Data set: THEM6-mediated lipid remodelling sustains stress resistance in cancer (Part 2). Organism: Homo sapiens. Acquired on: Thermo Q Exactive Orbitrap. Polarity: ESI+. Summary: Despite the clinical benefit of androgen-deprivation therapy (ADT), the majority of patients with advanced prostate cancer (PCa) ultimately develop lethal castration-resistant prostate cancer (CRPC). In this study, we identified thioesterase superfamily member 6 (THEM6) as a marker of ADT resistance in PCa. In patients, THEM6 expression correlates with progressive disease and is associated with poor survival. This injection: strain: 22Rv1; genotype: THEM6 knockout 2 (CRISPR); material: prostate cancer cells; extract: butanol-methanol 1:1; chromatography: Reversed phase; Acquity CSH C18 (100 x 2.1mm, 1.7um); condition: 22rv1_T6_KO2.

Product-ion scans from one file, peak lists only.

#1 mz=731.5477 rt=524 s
DOMINANT (over 50%): m/z 184.0734
MINOR (4 to 15%): m/z 590.5225

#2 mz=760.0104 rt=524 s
DOMINANT (over 50%): m/z 184.0733
TRACE (up to 4%): m/z 86.0964

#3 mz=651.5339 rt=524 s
DOMINANT (over 50%): m/z 651.5314
MAJOR (15 to 50%): m/z 59.9921, 238.1900, 72.0912, 85.9033
MINOR (4 to 15%): m/z 84.9552

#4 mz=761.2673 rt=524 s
DOMINANT (over 50%): m/z 184.0733
MINOR (4 to 15%): m/z 185.0768
TRACE (up to 4%): m/z 86.0964

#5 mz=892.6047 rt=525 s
DOMINANT (over 50%): m/z 184.0732, 632.5679
MAJOR (15 to 50%): m/z 761.5818
MINOR (4 to 15%): m/z 631.5552, 316.3308, 185.0761, 863.6658, 338.0059, 313.9649, 578.2390

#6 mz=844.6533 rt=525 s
DOMINANT (over 50%): m/z 184.0734
MINOR (4 to 15%): m/z 786.6055
TRACE (up to 4%): m/z 62.0636

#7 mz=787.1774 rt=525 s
DOMINANT (over 50%): m/z 184.0733
MINOR (4 to 15%): m/z 185.0768
TRACE (up to 4%): m/z 86.0964

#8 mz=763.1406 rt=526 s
DOMINANT (over 50%): m/z 184.0734
MAJOR (15 to 50%): m/z 185.0769
MINOR (4 to 15%): m/z 186.0777
TRACE (up to 4%): m/z 86.0964

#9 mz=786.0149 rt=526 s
DOMINANT (over 50%): m/z 184.0734

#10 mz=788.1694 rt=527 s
DOMINANT (over 50%): m/z 184.0734
MAJOR (15 to 50%): m/z 185.0769
TRACE (up to 4%): m/z 186.0778, 86.0964

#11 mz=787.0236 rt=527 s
DOMINANT (over 50%): m/z 184.0733
TRACE (up to 4%): m/z 185.0768, 86.0964

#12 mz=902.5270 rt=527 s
DOMINANT (over 50%): m/z 782.5614, 599.4986
MAJOR (15 to 50%): m/z 723.4930, 146.9820
MINOR (4 to 15%): m/z 529.5845, 747.3149, 272.1942, 140.9398, 139.9103, 104.9410

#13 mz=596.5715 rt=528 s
DOMINANT (over 50%): m/z 59.0608
MAJOR (15 to 50%): m/z 91.3752
MINOR (4 to 15%): m/z 362.6347, 389.8342, 104.3758, 74.7402, 96.3106, 173.5345, 80.7081, 69.9096

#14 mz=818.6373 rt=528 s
DOMINANT (over 50%): m/z 184.0733
MINOR (4 to 15%): m/z 760.5771, 677.5444, 633.5748
TRACE (up to 4%): m/z 197.8082, 558.6713

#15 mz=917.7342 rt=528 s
DOMINANT (over 50%): m/z 184.0734
MAJOR (15 to 50%): m/z 786.5941
MINOR (4 to 15%): m/z 300.7083, 830.1935
TRACE (up to 4%): m/z 334.7036, 98.9314

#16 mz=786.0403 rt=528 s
DOMINANT (over 50%): m/z 184.0733
TRACE (up to 4%): m/z 86.0964

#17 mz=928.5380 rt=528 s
DOMINANT (over 50%): m/z 808.5828, 625.5170, 749.5126
MAJOR (15 to 50%): m/z 146.9820
MINOR (4 to 15%): m/z 86.0965, 762.4716, 910.1709, 808.4461, 171.8424, 194.9819

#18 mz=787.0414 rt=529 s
DOMINANT (over 50%): m/z 184.0733
TRACE (up to 4%): m/z 185.0768, 86.0964

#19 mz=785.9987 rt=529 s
DOMINANT (over 50%): m/z 184.0732

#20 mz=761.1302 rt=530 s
DOMINANT (over 50%): m/z 184.0734
MINOR (4 to 15%): m/z 185.0768
TRACE (up to 4%): m/z 86.0965

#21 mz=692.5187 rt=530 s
DOMINANT (over 50%): m/z 551.5032
MAJOR (15 to 50%): m/z 577.5166
MINOR (4 to 15%): m/z 95.0857, 84.0012, 109.1013
TRACE (up to 4%): m/z 239.2367, 79.0462

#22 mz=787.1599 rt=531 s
DOMINANT (over 50%): m/z 184.0734
MINOR (4 to 15%): m/z 185.0768
TRACE (up to 4%): m/z 86.0965

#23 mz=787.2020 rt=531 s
DOMINANT (over 50%): m/z 184.0732
MINOR (4 to 15%): m/z 185.0767
TRACE (up to 4%): m/z 86.0964

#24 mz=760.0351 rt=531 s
DOMINANT (over 50%): m/z 184.0733
TRACE (up to 4%): m/z 86.0964

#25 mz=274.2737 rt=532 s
DOMINANT (over 50%): m/z 274.2739
TRACE (up to 4%): m/z 256.2609, 93.0256, 260.2609, 60.9601

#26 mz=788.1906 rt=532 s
DOMINANT (over 50%): m/z 184.0733
MAJOR (15 to 50%): m/z 185.0768
TRACE (up to 4%): m/z 186.0776, 86.0964

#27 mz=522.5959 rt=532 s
DOMINANT (over 50%): m/z 522.5973
TRACE (up to 4%): m/z 160.0733, 220.7794, 426.8266, 187.0438

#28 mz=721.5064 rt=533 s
DOMINANT (over 50%): m/z 59.0607, 184.0735
MINOR (4 to 15%): m/z 580.5332
TRACE (up to 4%): m/z 185.0767, 714.1826, 181.1623

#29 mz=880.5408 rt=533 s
DOMINANT (over 50%): m/z 782.5679, 599.5012, 146.9822
MAJOR (15 to 50%): m/z 723.4916, 484.2776, 345.6986
MINOR (4 to 15%): m/z 163.9505, 601.9103, 411.2278, 133.1386

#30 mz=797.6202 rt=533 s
DOMINANT (over 50%): m/z 184.0734
MINOR (4 to 15%): m/z 185.0770
TRACE (up to 4%): m/z 495.7278, 495.7942, 307.1145, 379.4690, 408.8016, 287.1306, 77.1073
